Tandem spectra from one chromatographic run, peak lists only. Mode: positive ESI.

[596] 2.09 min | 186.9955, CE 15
strong (>30%): 55.021 106.953 115.943
medium (5-30%): 56.013 59.072 64.918 69.055 76.942 85.947 94.032 115.950 129.992 134.150 161.055 162.058 171.157 179.220

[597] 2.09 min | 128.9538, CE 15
strong (>30%): 68.466 78.438
medium (5-30%): 78.999 83.608

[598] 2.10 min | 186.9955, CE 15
strong (>30%): 73.243 84.061 131.281

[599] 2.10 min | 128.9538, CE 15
strong (>30%): 113.410

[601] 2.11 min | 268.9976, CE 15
strong (>30%): 53.994 59.025 70.981 73.985 104.993 106.911 107.102 111.065 112.914 112.942 120.880 124.913 136.064 139.076 147.998 151.006 163.957 171.140 176.015 212.169 219.963 222.127 225.151 237.773 245.075 251.906 262.161 265.011
medium (5-30%): 127.865

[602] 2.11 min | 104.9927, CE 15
strong (>30%): 51.942 87.281

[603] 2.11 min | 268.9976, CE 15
strong (>30%): 128.952 133.062 266.964
medium (5-30%): 262.151

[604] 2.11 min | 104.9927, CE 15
strong (>30%): 67.472

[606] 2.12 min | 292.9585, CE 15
strong (>30%): 123.005 128.953 130.838
medium (5-30%): 50.032 57.084 66.078 89.910 91.035 95.066 104.871 111.931 126.111 136.972 160.813 167.200 180.162 203.253 209.083 234.163 239.784 245.222 256.059 263.095 265.070 279.085 284.109

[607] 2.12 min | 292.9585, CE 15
strong (>30%): 128.955 244.254
medium (5-30%): 84.965 129.956 136.041 225.135 249.309 268.316 270.206 272.185

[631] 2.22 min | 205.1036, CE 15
strong (>30%): 143.110 176.124
medium (5-30%): 80.049 160.096

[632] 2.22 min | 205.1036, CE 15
strong (>30%): 73.047 143.796

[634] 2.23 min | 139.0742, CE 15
strong (>30%): 55.977 67.988 79.995 82.946 84.069 136.854
medium (5-30%): 66.055

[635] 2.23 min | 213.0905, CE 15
strong (>30%): 96.122 104.978 190.141 195.062 206.862

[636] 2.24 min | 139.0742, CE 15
strong (>30%): 95.685 112.843 119.998 136.441

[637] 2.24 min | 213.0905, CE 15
strong (>30%): 153.018 154.024 181.380 194.686
medium (5-30%): 127.823

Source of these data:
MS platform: Waters SYNAPT G2-S
